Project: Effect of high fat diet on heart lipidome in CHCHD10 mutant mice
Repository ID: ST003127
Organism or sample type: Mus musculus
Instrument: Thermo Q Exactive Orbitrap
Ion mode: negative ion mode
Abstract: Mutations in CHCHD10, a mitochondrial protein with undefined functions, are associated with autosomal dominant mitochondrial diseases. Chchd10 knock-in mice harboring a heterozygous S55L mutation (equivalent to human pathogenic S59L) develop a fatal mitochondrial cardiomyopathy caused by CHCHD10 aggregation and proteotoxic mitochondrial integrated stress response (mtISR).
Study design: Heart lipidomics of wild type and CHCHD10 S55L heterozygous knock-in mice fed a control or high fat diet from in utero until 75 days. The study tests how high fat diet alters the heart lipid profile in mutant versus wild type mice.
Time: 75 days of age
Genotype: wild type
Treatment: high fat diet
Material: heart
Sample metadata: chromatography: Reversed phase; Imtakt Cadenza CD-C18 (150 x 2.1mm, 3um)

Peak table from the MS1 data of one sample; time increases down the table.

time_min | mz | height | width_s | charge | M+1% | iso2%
5.03 | 1332.6215 | 5.1e4 | 6 | - | - | -
5.03 | 362.8755 | 5.1e4 | 23 | - | - | -
5.05 | 271.2280 | 2.2e5 | 14 | - | - | -
5.05 | 233.1547 | 1.5e5 | 18 | - | - | -
5.05 | 691.3405 | 1.3e5 | 9 | - | - | -
5.05 | 397.2264 | 8.0e4 | 6 | - | - | -
5.05 | 914.3732 | 6.6e4 | 9 | 1 | 52 | -
5.05 | 825.2440 | 6.4e4 | 9 | - | - | -
5.05 | 794.2612 | 5.9e4 | 11 | - | - | -
5.05 | 611.9378 | 5.8e4 | 6 | - | - | -
5.07 | 460.3284 | 1.3e5 | 15 | 1 | 26 | -
5.07 | 645.3050 | 1.3e5 | 11 | 1 | 50 | -
5.09 | 386.2373 | 5.3e5 | 7 | 1 | 23 | 5
5.09 | 850.5607 | 1.1e5 | 5 | 1 | 46 | -
5.09 | 790.5399 | 8.7e4 | 8 | 1 | 33 | -
5.09 | 854.5923 | 8.7e4 | 6 | 1 | 43 | -
5.09 | 830.5929 | 6.6e4 | 5 | - | - | -
5.11 | 766.5390 | 6.8e4 | 6 | 1 | 40 | -
5.11 | 348.2216 | 6.1e4 | 7 | - | - | -
5.13 | 570.2839 | 2.4e5 | 11 | - | - | -
5.13 | 590.3122 | 1.0e5 | 8 | - | - | -
5.13 | 892.5178 | 8.9e4 | 13 | 1 | 57 | -
5.13 | 563.2935 | 5.8e4 | 7 | - | - | -
5.15 | 393.1721 | 1.3e5 | 9 | - | - | -
5.15 | 410.1622 | 1.3e5 | 8 | 1 | 26 | -
5.19 | 303.2328 | 1.5e5 | 7 | - | - | -
5.21 | 295.2278 | 5.0e5 | 10 | 1 | 20 | -
5.21 | 653.3026 | 1.9e5 | 7 | 1 | 40 | -
5.21 | 672.2916 | 1.7e5 | 9 | - | - | -
5.21 | 582.2368 | 1.6e5 | 14 | - | - | -
5.21 | 1087.5198 | 1.2e5 | 7 | - | - | -
5.21 | 661.2565 | 1.1e5 | 10 | - | - | -
5.21 | 523.9583 | 9.6e4 | 6 | - | - | -
5.21 | 712.2227 | 7.8e4 | 13 | - | - | -
5.21 | 1187.5683 | 7.0e4 | 8 | - | - | -
5.21 | 740.2800 | 6.8e4 | 9 | - | - | -
5.21 | 786.2769 | 6.4e4 | 8 | - | - | -
5.23 | 622.2554 | 6.1e5 | 9 | 1 | 30 | -
5.23 | 605.3213 | 6.0e5 | 9 | 1 | 33 | -
5.23 | 644.2370 | 2.8e5 | 10 | - | - | -
5.23 | 327.2330 | 2.4e5 | 8 | 1 | 35 | -
5.23 | 718.2884 | 1.6e5 | 8 | 1 | 37 | -
5.23 | 724.3058 | 1.6e5 | 10 | - | - | -
5.23 | 1152.5852 | 1.2e5 | 7 | 1 | 49 | -
5.23 | 716.3059 | 9.9e4 | 6 | - | - | -
5.23 | 1159.5977 | 9.3e4 | 7 | 1 | 109 | -
5.23 | 614.2478 | 9.1e4 | 8 | - | - | -
5.23 | 674.2058 | 9.1e4 | 6 | - | - | -
5.23 | 676.3462 | 7.9e4 | 5 | - | - | -
5.23 | 1165.5854 | 7.7e4 | 7 | - | - | -
5.23 | 649.2920 | 7.6e4 | 14 | - | - | -
5.23 | 1203.5851 | 7.5e4 | 7 | - | - | -
5.23 | 1151.5734 | 7.4e4 | 7 | - | - | -
5.25 | 1071.5461 | 6.2e5 | 7 | 1 | 51 | 22
5.25 | 1131.6631 | 4.3e5 | 6 | 1 | 54 | -
5.25 | 1135.5974 | 4.1e5 | 6 | 1 | 54 | -
5.25 | 640.3016 | 3.9e5 | 9 | 1 | 24 | -
5.25 | 640.3260 | 3.7e5 | 6 | 1 | 42 | -
5.25 | 578.3020 | 3.7e5 | 9 | 1 | 38 | 32
5.25 | 654.2367 | 3.2e5 | 10 | 1 | 41 | -
5.25 | 1155.6642 | 2.9e5 | 7 | 1 | 101 | 35
5.25 | 624.2019 | 2.1e5 | 7 | 1 | 42 | -
5.25 | 850.4701 | 1.9e5 | 7 | 1 | 62 | -
5.25 | 665.2054 | 1.8e5 | 7 | - | - | -
5.25 | 736.2621 | 1.5e5 | 8 | 1 | 41 | -
5.25 | 868.5182 | 1.4e5 | 8 | 1 | 46 | -
5.25 | 323.1897 | 1.4e5 | 7 | - | - | -
5.25 | 622.1765 | 1.3e5 | 5 | - | - | -
5.25 | 670.2086 | 1.3e5 | 7 | - | - | -
5.25 | 673.3097 | 1.1e5 | 12 | - | - | -
5.25 | 1592.8926 | 1.0e5 | 5 | - | - | -
5.25 | 669.2037 | 9.7e4 | 13 | - | - | -
5.25 | 711.2121 | 9.6e4 | 7 | - | - | -
5.25 | 638.2593 | 8.4e4 | 6 | - | - | -
5.25 | 1169.5210 | 8.3e4 | 7 | - | - | -
5.25 | 520.2704 | 7.1e4 | 7 | - | - | -
5.27 | 660.2535 | 3.1e5 | 12 | - | - | -
5.27 | 608.2380 | 2.9e5 | 10 | - | - | -
5.27 | 625.2303 | 1.4e5 | 8 | - | - | -
5.27 | 722.2236 | 1.4e5 | 12 | 1 | 41 | -
5.27 | 672.2085 | 1.2e5 | 9 | - | - | -
5.27 | 708.2894 | 1.2e5 | 10 | - | - | -
5.27 | 1139.5330 | 9.2e4 | 7 | - | - | -
5.27 | 646.2889 | 9.1e4 | 6 | - | - | -
5.27 | 728.2405 | 8.8e4 | 13 | - | - | -
5.27 | 734.2607 | 7.2e4 | 10 | - | - | -
5.27 | 872.4518 | 7.1e4 | 9 | - | - | -
5.27 | 738.1981 | 6.8e4 | 8 | - | - | -
5.27 | 313.1646 | 6.7e4 | 6 | - | - | -
5.29 | 611.3136 | 3.8e5 | 10 | - | - | -
5.29 | 676.2268 | 1.4e5 | 8 | - | - | -
5.29 | 319.2277 | 1.3e5 | 7 | - | - | -
5.29 | 1199.6497 | 9.5e4 | 9 | - | - | -
5.29 | 645.2409 | 6.8e4 | 12 | - | - | -
5.29 | 872.3258 | 6.4e4 | 8 | - | - | -
5.31 | 571.2889 | 1.1e5 | 8 | - | - | -
5.31 | 677.2433 | 8.1e4 | 10 | - | - | -
5.31 | 583.2400 | 5.3e4 | 13 | - | - | -
5.33 | 565.2725 | 6.8e5 | 9 | 1 | 31 | 6
5.34 | 241.1810 | 4.6e5 | 7 | 1 | 17 | -
